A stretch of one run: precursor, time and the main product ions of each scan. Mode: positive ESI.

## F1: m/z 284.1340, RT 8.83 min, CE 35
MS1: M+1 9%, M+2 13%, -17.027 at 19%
87.033 188
105.068 999
122.138 15
152.193 94
211.170 11
231.053 11
238.159 13
239.202 22
242.181 20
248.275 39
249.132 67
255.844 12
264.910 30

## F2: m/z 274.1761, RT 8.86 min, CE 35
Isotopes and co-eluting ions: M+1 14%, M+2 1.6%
84.080 11
100.115 999
114.141 19
130.053 168
147.057 936
196.201 32
238.160 10
246.073 13
256.044 40
257.195 211

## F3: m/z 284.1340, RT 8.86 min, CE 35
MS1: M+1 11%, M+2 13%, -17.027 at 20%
87.050 210
104.936 999
135.149 28
152.148 104
230.779 19
238.158 32
249.172 58
254.090 12
256.185 11
263.942 15
275.235 13

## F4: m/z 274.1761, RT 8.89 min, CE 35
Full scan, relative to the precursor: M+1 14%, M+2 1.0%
100.099 999
130.071 163
147.066 929
196.145 40
256.273 45
257.138 170

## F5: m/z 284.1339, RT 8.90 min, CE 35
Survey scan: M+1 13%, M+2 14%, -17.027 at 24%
86.974 218
104.985 999
135.114 21
152.112 123
231.108 32
238.164 36
239.124 16
240.003 16
243.111 21
248.309 33
249.042 89
254.167 11
256.084 16
264.119 30
265.235 44
266.153 301
266.902 398

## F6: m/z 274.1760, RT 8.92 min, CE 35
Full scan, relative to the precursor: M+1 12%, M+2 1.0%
100.083 999
114.096 14
130.146 167
147.076 922
196.110 31
228.134 17
256.039 46
257.168 217

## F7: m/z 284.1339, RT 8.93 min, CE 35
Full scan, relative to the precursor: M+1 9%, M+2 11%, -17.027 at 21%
87.040 199
104.971 999
152.039 139
156.180 15
197.986 10
230.777 24
237.191 12
238.172 29
239.139 27
240.205 14
242.953 18
247.292 11
249.101 87
254.114 11
256.056 42
265.765 163
266.796 557
274.718 12

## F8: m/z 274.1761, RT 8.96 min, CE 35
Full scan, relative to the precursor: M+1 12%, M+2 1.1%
100.052 983
114.149 13
130.047 177
147.065 999
196.218 32
256.067 36
257.243 180

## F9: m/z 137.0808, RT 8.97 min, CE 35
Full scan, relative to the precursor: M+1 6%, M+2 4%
57.061 31
82.998 44
91.044 20
95.031 767
101.098 607
108.980 374
110.100 118
115.130 42
118.930 999
119.943 10
122.080 27
135.097 11

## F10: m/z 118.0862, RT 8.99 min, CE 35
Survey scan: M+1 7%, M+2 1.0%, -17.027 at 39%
72.052 999

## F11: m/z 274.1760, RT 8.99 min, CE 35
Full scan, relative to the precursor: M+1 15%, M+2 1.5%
100.065 997
130.022 179
147.032 999
196.213 46
228.132 12
256.079 35
257.231 184

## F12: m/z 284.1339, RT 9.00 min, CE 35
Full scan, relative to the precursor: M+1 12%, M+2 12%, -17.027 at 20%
86.031 15
87.032 180
105.072 999
122.150 10
152.083 239
231.018 19
238.154 31
239.200 29
243.044 16
248.276 36
249.194 81
254.238 15
255.899 41
264.082 11
266.200 321
266.929 492
268.221 13
275.306 16

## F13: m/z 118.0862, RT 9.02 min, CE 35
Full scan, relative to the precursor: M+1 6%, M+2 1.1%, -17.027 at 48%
72.055 999

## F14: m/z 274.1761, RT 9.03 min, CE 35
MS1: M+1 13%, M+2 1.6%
84.108 12
100.052 999
130.023 158
147.053 969
196.214 39
228.107 26
245.994 17
256.074 52
257.199 195

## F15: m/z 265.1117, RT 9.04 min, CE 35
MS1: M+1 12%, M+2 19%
81.102 19
117.019 11
122.046 999
144.056 507
149.085 774
150.155 19
155.936 29
181.066 13
207.177 22
219.035 11
224.245 14
229.126 12
234.235 65
237.170 11
247.021 82
248.198 48

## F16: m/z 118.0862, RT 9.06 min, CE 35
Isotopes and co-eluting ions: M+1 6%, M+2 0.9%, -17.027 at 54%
72.049 999

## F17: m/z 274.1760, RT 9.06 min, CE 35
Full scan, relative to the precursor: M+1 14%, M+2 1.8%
84.029 11
100.087 999
130.119 174
147.068 954
196.147 43
228.062 16
245.976 13
256.084 43
257.170 196

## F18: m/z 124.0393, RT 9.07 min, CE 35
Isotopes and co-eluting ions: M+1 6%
58.991 41
63.078 27
68.047 38
71.061 82
78.065 59
80.031 182
83.099 53
88.077 14
95.030 20
98.036 53
106.069 999
107.103 971
107.963 19
113.889 56

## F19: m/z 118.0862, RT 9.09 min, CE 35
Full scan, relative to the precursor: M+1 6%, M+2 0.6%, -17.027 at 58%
72.073 999

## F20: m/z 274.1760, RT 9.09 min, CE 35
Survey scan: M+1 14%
100.104 999
114.136 29
130.098 156
147.107 973
196.086 45
228.054 19
246.098 16
256.092 41
257.221 192

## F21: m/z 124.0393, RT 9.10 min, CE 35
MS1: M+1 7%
69.980 47
71.982 11
80.087 440
82.106 99
83.039 210
89.969 15
92.996 13
96.070 358
106.013 661
107.088 999
115.017 181

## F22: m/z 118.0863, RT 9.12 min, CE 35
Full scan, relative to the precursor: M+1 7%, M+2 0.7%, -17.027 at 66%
72.076 999

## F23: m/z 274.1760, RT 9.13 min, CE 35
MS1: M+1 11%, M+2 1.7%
100.086 999
114.082 43
130.048 184
147.034 992
196.167 31
228.065 16
246.066 11
256.135 46
257.204 183

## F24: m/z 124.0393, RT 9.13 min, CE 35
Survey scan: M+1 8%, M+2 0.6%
83.025 187
93.908 33
96.105 801
103.008 99
106.073 934
107.089 999
115.044 55
117.036 50

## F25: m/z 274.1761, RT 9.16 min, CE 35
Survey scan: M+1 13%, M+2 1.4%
84.034 11
100.098 979
114.068 46
130.104 177
147.047 999
196.198 24
228.107 21
246.038 19
256.014 48
257.127 165

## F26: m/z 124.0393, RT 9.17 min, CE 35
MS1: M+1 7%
79.925 259
81.001 119
83.048 61
86.027 30
94.050 64
95.978 999
97.937 40
103.113 46
103.950 12
105.997 834
107.054 969
110.018 12
114.963 68

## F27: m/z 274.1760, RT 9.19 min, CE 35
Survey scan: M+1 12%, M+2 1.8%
100.059 942
130.057 160
147.068 999
196.208 41
228.137 13
246.028 12
256.109 45
257.262 176

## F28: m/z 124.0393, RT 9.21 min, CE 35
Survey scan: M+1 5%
55.066 11
62.033 13
62.989 14
70.097 43
73.963 30
80.050 88
81.098 97
83.082 62
90.098 31
91.083 18
94.027 30
96.097 784
99.033 21
106.068 379
107.128 999
112.100 74
115.008 55

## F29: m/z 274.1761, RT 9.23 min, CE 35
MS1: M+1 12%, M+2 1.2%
83.969 11
100.083 992
130.058 153
147.084 999
196.131 49
228.191 11
246.064 12
255.991 26
257.210 194
265.066 12

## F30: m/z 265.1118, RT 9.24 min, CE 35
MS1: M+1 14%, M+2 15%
80.995 15
122.088 999
144.086 565
149.072 746
150.192 20
156.066 19
207.065 32
219.070 21
223.990 16
229.069 16
234.180 61
247.054 92
248.094 52

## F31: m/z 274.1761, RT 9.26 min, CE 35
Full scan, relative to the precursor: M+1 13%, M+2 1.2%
100.081 999
114.134 97
130.025 174
147.112 967
196.184 39
228.144 14
246.095 12
256.097 45
257.202 193

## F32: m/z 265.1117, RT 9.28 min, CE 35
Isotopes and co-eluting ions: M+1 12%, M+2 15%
81.043 29
117.109 16
122.024 999
126.049 14
144.056 537
149.049 831
150.165 15
156.082 19
207.085 29
219.107 17
224.121 16
229.051 17
234.113 64
235.220 14
247.075 112
248.170 58

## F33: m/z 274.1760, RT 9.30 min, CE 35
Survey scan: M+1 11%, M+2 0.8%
84.008 13
100.135 999
114.144 110
130.031 190
147.066 946
196.217 47
228.153 14
245.978 16
256.235 47
257.159 179

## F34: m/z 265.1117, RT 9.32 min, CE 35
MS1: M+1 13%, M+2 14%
80.995 18
122.026 999
126.085 17
144.091 543
149.064 778
150.072 22
156.114 28
190.834 11
207.201 24
219.006 34
224.231 17
229.000 11
234.169 66
235.178 23
237.156 15
247.049 98
248.122 49
255.781 15

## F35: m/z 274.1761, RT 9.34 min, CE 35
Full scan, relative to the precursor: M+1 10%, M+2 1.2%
114.103 136
130.130 162
147.057 999
196.110 57
228.200 14
232.990 10
256.066 43
257.174 215

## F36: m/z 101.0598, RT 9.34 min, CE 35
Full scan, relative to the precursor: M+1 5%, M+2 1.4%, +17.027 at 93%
54.993 302
57.058 40
58.985 47
71.001 273
73.078 112
83.012 999

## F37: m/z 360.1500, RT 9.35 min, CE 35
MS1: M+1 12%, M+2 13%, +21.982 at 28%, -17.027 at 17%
163.068 32
180.065 28
198.141 71
226.931 38
228.139 26
259.098 54
271.175 129
276.759 51
289.293 32
298.213 49
307.231 21
314.127 45
316.027 201
323.159 48
324.042 95
324.738 999
342.137 475
343.018 770

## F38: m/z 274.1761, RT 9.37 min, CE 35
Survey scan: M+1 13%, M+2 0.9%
100.126 999
114.071 167
130.059 150
147.062 972
196.140 67
228.252 12
256.078 38
257.211 202

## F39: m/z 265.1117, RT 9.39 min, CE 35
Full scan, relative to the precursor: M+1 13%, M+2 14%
122.051 999
126.127 13
144.043 555
149.109 678
150.167 11
156.110 35
204.991 15
207.150 34
219.123 14
220.109 11
224.103 21
229.133 15
234.132 52
235.183 10
237.015 18
247.060 118
248.160 48

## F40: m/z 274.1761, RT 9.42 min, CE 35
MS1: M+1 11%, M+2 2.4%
100.090 999
114.099 244
130.066 186
147.060 992
196.183 72
228.189 22
232.970 13
246.098 20
256.134 54
257.205 203

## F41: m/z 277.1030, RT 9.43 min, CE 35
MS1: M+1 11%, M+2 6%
84.013 29
102.039 35
130.089 172
148.145 999
204.913 11
214.185 19
259.081 60
260.203 80

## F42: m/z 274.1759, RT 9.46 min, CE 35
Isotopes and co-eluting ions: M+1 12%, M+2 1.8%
84.041 10
100.076 999
114.096 271
130.061 157
147.055 974
196.246 78
228.066 20
232.980 12
246.172 12
256.015 53
257.182 202

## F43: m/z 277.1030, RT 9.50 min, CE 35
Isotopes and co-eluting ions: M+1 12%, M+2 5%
84.005 27
102.032 37
129.989 168
148.088 999
214.186 15
259.088 48
260.213 73

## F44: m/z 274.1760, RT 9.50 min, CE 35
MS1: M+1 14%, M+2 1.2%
84.024 11
100.098 999
115.103 15
130.154 165
147.058 959
196.115 68
228.238 11
232.815 13
245.988 17
256.098 58
257.243 184

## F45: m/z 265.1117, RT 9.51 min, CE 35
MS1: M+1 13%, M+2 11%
81.099 20
122.097 999
125.995 13
144.090 555
149.072 687
150.196 14
156.088 34
177.005 11
207.153 29
219.056 13
224.215 14
235.097 11
247.122 84
248.171 31

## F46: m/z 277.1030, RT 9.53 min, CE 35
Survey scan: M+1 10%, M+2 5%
84.060 29
130.097 184
148.058 999
214.158 16
259.069 40
260.176 69

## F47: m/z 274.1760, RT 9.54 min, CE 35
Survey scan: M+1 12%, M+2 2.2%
100.098 919
114.056 519
129.991 184
147.140 999
196.100 97
228.199 21
229.040 11
256.083 72
257.214 205

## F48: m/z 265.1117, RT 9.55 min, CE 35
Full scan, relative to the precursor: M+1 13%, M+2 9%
81.110 14
122.054 999
144.047 546
149.121 705
150.153 12
156.099 26
207.031 31
219.139 15
224.183 21
229.046 16
234.194 55
235.131 12
247.111 110
248.224 36

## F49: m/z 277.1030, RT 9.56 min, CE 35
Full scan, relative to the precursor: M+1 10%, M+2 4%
83.984 37
130.057 168
131.133 14
148.021 999
149.086 55
186.015 16
187.142 14
205.020 16
214.103 23
230.003 14
232.121 12
258.132 23
259.156 43
260.122 94
261.194 10

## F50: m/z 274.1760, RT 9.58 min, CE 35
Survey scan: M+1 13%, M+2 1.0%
84.082 11
115.070 37
130.097 194
147.107 999
175.218 11
196.174 128
228.117 15
229.175 13
232.829 22
244.163 12
246.046 16
256.064 89
257.223 250
264.761 10

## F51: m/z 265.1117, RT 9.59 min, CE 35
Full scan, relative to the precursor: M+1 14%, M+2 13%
80.983 15
117.018 11
122.130 999
144.099 511
149.124 698
150.118 18
156.106 40
181.025 11
207.162 27
219.030 22
224.196 12
229.011 17
234.201 54
237.048 13
247.182 94
248.253 44

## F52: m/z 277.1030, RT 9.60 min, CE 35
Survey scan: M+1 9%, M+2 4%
84.079 28
102.051 39
130.045 184
131.112 15
148.030 999
149.149 63
186.051 18
204.982 16
214.059 23
232.133 11
235.078 10
258.104 20
259.114 42
260.112 89

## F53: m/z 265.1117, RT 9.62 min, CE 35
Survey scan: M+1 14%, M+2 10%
81.007 12
122.077 999
144.096 551
149.076 700
150.151 13
156.148 35
207.165 16
219.143 16
224.228 25
229.214 16
234.153 49
235.197 11
247.086 84
248.221 41

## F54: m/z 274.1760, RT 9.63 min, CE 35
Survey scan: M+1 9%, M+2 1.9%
83.966 16
100.080 950
130.067 151
147.045 999
196.249 116
198.999 11
228.166 15
232.949 17
244.107 12
246.244 13
256.127 93
257.148 239
265.072 17

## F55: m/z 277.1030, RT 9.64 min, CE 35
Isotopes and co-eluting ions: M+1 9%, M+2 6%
83.997 30
102.120 31
130.104 168
130.995 12
148.045 999
149.195 56
186.112 13
187.132 13
204.939 17
214.091 15
232.040 11
258.134 18
259.097 43
260.102 92

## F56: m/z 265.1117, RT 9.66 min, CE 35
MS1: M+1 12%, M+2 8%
81.081 12
122.029 999
144.081 505
149.097 649
155.969 34
207.005 28
219.126 15
220.839 14
224.163 12
229.164 14
234.124 44
237.136 11
247.065 96
248.125 43
255.857 10

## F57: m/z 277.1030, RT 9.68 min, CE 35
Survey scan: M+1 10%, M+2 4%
84.066 32
129.997 181
131.083 19
148.053 999
149.136 47
186.176 14
187.075 10
205.010 15
214.035 20
231.175 12
232.100 13
258.241 21
259.134 44
260.063 99

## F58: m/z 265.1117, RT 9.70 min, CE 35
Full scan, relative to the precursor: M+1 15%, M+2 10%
80.935 19
122.099 999
125.957 11
144.035 514
149.085 669
150.138 28
156.100 33
191.099 12
207.140 21
219.147 10
224.091 10
229.106 17
234.189 54
235.211 12
247.095 83
248.120 28

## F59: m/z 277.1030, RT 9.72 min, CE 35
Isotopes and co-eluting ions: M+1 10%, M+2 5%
84.106 33
102.059 44
130.051 200
148.045 999
149.135 64
186.035 23
204.898 20
214.115 16
230.068 10
231.046 11
232.065 13
235.046 11
241.072 12
244.055 11
258.049 22
259.121 51
260.099 92

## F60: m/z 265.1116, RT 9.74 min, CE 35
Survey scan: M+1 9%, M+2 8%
81.031 14
122.059 999
144.034 539
149.119 728
150.072 19
156.058 24
207.198 26
219.049 14
224.173 14
234.144 62
247.055 87
248.166 34

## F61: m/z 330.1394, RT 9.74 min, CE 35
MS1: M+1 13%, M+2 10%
105.063 29
115.091 25
133.113 73
150.981 488
162.994 13
283.270 11
294.907 999

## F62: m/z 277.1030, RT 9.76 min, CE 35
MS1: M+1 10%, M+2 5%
84.024 29
102.020 41
130.068 175
148.050 999
214.129 18
259.129 42
260.203 67

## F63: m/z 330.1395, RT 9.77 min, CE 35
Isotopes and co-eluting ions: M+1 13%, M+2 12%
105.049 55
133.027 109
151.070 528
163.117 15
284.056 12
294.142 117
294.854 999
312.161 110
313.050 76

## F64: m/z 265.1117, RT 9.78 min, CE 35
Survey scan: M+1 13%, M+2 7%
81.040 23
117.159 15
122.027 999
126.094 14
144.083 526
149.073 652
156.065 32
207.119 27
219.166 21
221.087 11
224.120 14
229.203 12
234.156 68
235.233 12
247.114 78
248.075 43

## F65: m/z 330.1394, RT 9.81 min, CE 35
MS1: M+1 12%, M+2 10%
105.053 36
133.072 107
151.037 547
162.944 15
258.885 13
284.173 18
286.174 13
289.078 14
293.061 12
294.329 207
294.996 999

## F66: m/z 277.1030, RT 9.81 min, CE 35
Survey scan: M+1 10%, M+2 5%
84.103 23
102.034 35
130.030 160
148.024 999
205.072 11
214.205 16
231.196 14
235.163 11
259.106 52
260.160 82

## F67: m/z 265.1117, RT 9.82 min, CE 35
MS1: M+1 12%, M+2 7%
81.080 13
122.037 999
144.052 516
149.103 609
150.174 16
155.976 31
207.053 30
219.062 16
224.189 12
234.164 53
247.162 63
248.130 32

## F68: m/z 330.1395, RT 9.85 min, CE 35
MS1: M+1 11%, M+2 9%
115.131 53
133.079 101
150.980 531
284.185 17
294.169 146
294.972 999
312.215 127
312.874 97

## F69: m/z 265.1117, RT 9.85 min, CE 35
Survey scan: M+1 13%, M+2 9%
81.035 17
122.133 999
144.021 546
149.115 622
156.007 29
207.063 26
219.098 18
224.144 14
229.038 22
234.170 62
247.153 73
248.099 39

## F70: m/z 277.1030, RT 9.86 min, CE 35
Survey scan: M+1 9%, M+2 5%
84.112 28
102.082 42
130.073 172
148.008 999
205.172 16
214.202 16
231.150 23
235.242 14
259.087 86
260.163 60

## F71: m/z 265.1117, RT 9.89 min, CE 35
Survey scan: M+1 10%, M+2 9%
81.042 12
122.111 999
144.077 491
149.073 582
150.194 14
156.133 26
205.038 11
207.157 24
219.131 17
224.238 10
234.170 48
247.164 78
248.173 27

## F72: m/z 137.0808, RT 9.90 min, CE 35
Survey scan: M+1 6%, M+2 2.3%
57.045 15
81.045 184
91.058 10
95.032 362
101.074 200
109.115 184
110.113 60
113.904 19
115.081 17
118.930 999
120.050 15
124.828 23
128.046 14

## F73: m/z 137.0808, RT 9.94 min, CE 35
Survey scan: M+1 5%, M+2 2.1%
57.052 11
67.011 11
81.106 189
93.039 20
95.036 335
101.075 200
109.040 205
110.068 68
118.895 999
120.073 24
128.104 16

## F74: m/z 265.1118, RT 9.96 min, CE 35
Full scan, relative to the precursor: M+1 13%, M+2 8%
80.970 16
100.112 12
122.049 999
144.073 487
149.057 632
150.111 16
156.103 39
191.027 10
207.191 27
224.150 13
234.200 45
237.052 11
247.178 76
248.175 34

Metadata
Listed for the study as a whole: Physcomitrium patens, blank sample
MS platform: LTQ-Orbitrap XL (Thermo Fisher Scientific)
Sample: organism: Physcomitrium patens; strain: Gransden; tissue: gametophore; treatment: 18O treatment
Dataset: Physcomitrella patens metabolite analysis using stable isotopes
